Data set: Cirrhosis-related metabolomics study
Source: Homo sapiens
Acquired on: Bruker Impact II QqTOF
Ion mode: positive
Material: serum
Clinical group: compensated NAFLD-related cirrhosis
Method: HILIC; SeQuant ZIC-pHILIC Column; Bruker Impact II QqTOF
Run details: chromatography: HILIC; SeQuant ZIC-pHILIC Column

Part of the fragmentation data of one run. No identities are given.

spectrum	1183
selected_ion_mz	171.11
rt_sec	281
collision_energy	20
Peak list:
97.11;1000

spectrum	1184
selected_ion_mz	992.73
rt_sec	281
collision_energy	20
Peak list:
104.11;18  184.08;23  496.35;204  497.35;53
498.35;9  599.45;23  989.66;60  990.67;48
992.69;1000

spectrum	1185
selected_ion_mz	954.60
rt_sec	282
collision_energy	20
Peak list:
496.35;1000  497.35;237  498.36;42  520.35;133
521.35;43  522.36;237  523.37;50  524.38;246
525.38;40

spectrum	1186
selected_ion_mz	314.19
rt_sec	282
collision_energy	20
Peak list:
89.06;562  103.04;1000  297.16;624

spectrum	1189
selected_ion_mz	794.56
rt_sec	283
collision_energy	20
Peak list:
87.05;250  89.06;1000  101.10;243  103.08;484
117.09;226  133.09;524  145.13;240  147.11;263
191.14;339  496.35;370

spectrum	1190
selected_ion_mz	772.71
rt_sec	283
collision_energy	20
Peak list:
89.06;1000  101.06;286  103.08;539  129.10;239
133.09;775  145.13;295  147.11;511  191.13;379

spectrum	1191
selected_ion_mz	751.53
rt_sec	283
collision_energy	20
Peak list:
87.05;261  87.09;186  89.06;1000  103.08;373
117.10;187  133.09;688  147.11;334  177.12;240

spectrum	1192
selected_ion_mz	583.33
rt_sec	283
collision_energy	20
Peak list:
104.11;126  155.02;140  184.08;208  341.31;151
524.38;230  566.33;271  567.33;119  568.35;124
583.26;1000

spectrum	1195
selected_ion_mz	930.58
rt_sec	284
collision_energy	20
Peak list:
494.33;30  496.35;1000  497.35;258  498.35;40
520.35;40  522.37;79  524.38;80

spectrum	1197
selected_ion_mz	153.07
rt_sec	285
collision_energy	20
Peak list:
108.05;515  109.08;1000  136.04;596  153.07;854

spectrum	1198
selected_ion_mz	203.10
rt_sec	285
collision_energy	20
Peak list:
97.11;873  125.10;1000

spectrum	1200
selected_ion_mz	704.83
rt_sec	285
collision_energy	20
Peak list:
89.06;570  103.08;340  133.09;329  147.11;195
177.12;128  184.08;1000  191.13;123  205.15;147
518.33;535  519.33;169  704.59;346

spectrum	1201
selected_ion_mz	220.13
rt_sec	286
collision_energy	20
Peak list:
79.06;351  85.03;452  121.07;1000  149.07;441
167.08;409  185.09;525

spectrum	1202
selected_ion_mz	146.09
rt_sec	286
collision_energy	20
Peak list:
84.08;1000  146.07;522  146.09;797

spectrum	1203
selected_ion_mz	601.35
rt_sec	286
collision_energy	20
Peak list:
341.31;1000  342.32;365  583.33;348

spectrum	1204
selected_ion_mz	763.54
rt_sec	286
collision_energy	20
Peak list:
87.08;226  89.06;1000  103.08;358  133.09;604
147.11;346  177.12;263  184.08;199  760.59;211

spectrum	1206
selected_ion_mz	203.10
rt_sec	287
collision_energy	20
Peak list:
83.09;509  125.10;1000  171.11;888  189.12;519

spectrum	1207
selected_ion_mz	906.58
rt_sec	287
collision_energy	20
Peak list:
496.35;1000  497.35;269  498.35;54

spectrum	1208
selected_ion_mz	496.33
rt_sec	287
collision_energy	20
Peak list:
104.11;564  184.08;1000  185.08;48  478.34;44
496.35;856

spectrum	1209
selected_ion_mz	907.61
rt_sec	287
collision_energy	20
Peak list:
496.35;1000  497.35;286  498.35;63

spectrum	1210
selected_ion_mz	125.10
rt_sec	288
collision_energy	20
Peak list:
80.05;1000

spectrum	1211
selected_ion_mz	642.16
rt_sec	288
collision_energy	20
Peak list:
642.16;1000

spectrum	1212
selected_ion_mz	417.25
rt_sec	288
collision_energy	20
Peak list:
155.01;946  171.15;1000

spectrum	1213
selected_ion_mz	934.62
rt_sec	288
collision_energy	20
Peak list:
496.35;1000  497.35;504  498.35;87  522.36;124
523.37;57  524.38;293  525.38;81

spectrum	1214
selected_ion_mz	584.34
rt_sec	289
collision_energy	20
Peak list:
104.11;532  155.02;501  184.08;438  297.13;412
341.31;331  524.38;569  566.33;571  568.35;356
582.26;289  584.27;1000  584.34;289

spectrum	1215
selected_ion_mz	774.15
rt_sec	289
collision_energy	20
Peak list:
87.05;300  87.08;279  89.06;1000  101.06;299
101.10;227  103.08;820  133.09;714  147.11;507
177.12;309  191.13;275  235.16;278

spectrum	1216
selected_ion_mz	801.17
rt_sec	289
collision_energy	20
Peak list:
89.06;599  101.06;361  101.10;252  103.08;586
133.09;1000  147.11;366  191.13;389  496.34;271

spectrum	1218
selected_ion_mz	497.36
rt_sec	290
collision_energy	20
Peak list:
86.10;31  104.11;573  184.08;1000  185.08;52
478.34;40  497.35;215

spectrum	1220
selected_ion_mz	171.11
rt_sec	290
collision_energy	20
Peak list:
83.09;980  97.11;1000

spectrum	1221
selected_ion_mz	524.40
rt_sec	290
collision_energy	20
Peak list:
86.10;32  104.11;688  105.11;36  184.08;1000
185.08;56  506.37;40  522.36;408  524.38;874

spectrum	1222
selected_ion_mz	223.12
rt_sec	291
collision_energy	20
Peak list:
103.04;1000

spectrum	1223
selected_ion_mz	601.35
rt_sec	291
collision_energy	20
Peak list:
155.02;164  339.30;128  341.31;1000  342.31;198
583.33;198  584.34;77

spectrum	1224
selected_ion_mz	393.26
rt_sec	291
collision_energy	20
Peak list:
155.02;1000

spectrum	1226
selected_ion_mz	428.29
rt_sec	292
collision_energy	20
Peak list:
71.09;59  85.11;58  95.09;94  98.99;126
155.02;479  173.03;65  239.24;102  311.27;102
313.28;1000  314.28;197  393.25;742  394.25;149

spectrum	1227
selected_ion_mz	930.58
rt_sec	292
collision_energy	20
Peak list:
496.35;1000  497.35;273  498.36;43  520.35;42
522.36;64  524.38;87

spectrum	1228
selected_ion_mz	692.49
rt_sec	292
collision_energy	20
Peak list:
89.06;1000  103.08;425  133.09;569  147.11;406
177.12;376  191.13;274

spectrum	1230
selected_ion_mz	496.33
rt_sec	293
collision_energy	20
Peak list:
104.11;579  184.08;1000  185.08;47  478.34;43
496.35;831

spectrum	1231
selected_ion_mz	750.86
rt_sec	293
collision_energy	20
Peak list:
87.05;193  87.09;163  89.06;1000  101.06;164
101.10;199  103.08;471  133.09;679  145.13;222
147.11;363  177.12;229  191.13;236  205.15;163

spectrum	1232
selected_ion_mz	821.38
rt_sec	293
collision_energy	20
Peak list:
89.06;1000  103.08;648  133.09;630  147.11;365
191.13;375  496.35;321

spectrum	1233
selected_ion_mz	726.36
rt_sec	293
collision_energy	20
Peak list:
87.05;183  89.06;1000  101.10;227  103.08;562
133.09;711  145.13;183  147.11;310  159.14;182
177.12;194  191.13;225

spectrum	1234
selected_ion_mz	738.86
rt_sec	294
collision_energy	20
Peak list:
87.05;187  87.08;184  89.06;1000  101.10;177
103.08;448  117.10;143  133.09;516  147.11;351
177.12;221  191.13;195

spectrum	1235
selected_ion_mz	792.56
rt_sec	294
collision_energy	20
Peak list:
87.05;318  89.06;1000  101.10;244  103.08;577
133.09;870  147.11;514  159.14;287  177.12;263
191.13;385  496.34;519

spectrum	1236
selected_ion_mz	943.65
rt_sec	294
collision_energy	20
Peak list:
496.35;1000  497.35;238  498.35;52  510.36;75

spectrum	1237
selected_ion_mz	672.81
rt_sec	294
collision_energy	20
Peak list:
89.06;1000  103.08;474  133.09;652  147.11;445
177.12;246  184.08;507

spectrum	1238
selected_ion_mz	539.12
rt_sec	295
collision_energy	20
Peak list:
104.11;191  184.08;247  539.12;1000

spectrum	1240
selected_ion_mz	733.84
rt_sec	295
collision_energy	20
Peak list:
87.05;276  87.08;278  89.06;1000  101.06;244
103.08;523  129.10;266  133.09;893  147.11;322
177.12;302  191.13;237  205.15;212

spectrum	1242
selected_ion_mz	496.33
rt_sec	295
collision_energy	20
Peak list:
104.11;587  184.08;1000  185.08;49  478.34;45
496.35;830

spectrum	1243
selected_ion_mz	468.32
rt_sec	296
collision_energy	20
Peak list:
86.10;50  104.11;470  105.11;27  184.08;703
185.08;50  285.25;41  450.30;58  468.32;1000

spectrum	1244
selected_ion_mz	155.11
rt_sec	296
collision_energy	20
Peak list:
136.04;858  153.07;1000

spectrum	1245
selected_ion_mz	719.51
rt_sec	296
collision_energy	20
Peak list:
87.05;195  87.08;157  89.06;1000  101.10;199
103.08;353  133.09;604  147.11;349  177.12;201
191.13;233

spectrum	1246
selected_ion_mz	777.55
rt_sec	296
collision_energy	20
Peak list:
89.06;1000  101.06;251  101.10;185  103.08;451
117.10;189  133.09;826  145.13;185  147.11;415
177.12;301  191.13;262  496.35;177

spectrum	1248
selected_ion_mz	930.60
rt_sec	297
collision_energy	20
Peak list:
496.35;1000  497.35;235  498.35;39  520.35;38
522.36;74  524.38;97

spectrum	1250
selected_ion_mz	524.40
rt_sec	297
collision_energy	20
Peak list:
86.10;34  104.11;778  105.12;38  184.08;1000
185.08;67  506.37;53  522.36;438  524.38;932

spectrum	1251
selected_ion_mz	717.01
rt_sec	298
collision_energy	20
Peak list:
73.07;170  87.05;228  87.08;176  89.06;1000
103.08;515  129.10;175  133.09;677  147.11;244
177.12;203  191.13;190  205.15;174

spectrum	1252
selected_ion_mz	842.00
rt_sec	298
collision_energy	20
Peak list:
87.09;207  89.06;503  103.08;298  133.09;355
147.11;292  177.12;195  191.13;163  496.35;1000
497.35;189

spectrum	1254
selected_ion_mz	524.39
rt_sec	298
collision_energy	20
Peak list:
86.10;33  104.11;794  105.11;47  184.08;1000
185.08;61  506.37;53  522.36;493  524.38;920

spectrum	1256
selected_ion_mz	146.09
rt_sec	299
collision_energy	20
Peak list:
84.08;1000  146.07;453  146.09;757

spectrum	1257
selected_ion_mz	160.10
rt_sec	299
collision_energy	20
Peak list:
100.08;1000

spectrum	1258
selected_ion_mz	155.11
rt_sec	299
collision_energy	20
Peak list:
136.04;801  153.07;1000

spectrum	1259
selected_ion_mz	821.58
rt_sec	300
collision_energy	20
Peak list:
85.07;198  87.09;279  89.06;1000  103.08;526
129.10;191  133.09;537  145.13;221  147.11;324
177.12;206  191.13;272  205.15;262  496.35;247

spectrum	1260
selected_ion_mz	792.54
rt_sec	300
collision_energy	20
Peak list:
87.09;169  89.06;1000  101.10;160  103.08;408
133.09;741  147.11;289  177.12;312  191.13;328
205.15;176  496.35;552

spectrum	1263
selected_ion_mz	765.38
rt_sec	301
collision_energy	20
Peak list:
73.03;158  87.05;141  87.08;142  89.06;1000
101.06;215  103.08;449  115.12;151  117.10;177
133.09;510  147.11;344  177.12;302  191.13;257
249.18;136

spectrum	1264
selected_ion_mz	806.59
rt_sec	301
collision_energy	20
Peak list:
87.05;296  87.08;313  89.06;1000  103.08;727
133.09;812  147.11;400  177.12;237  184.08;268
191.13;332  496.35;700  497.36;281  806.58;327
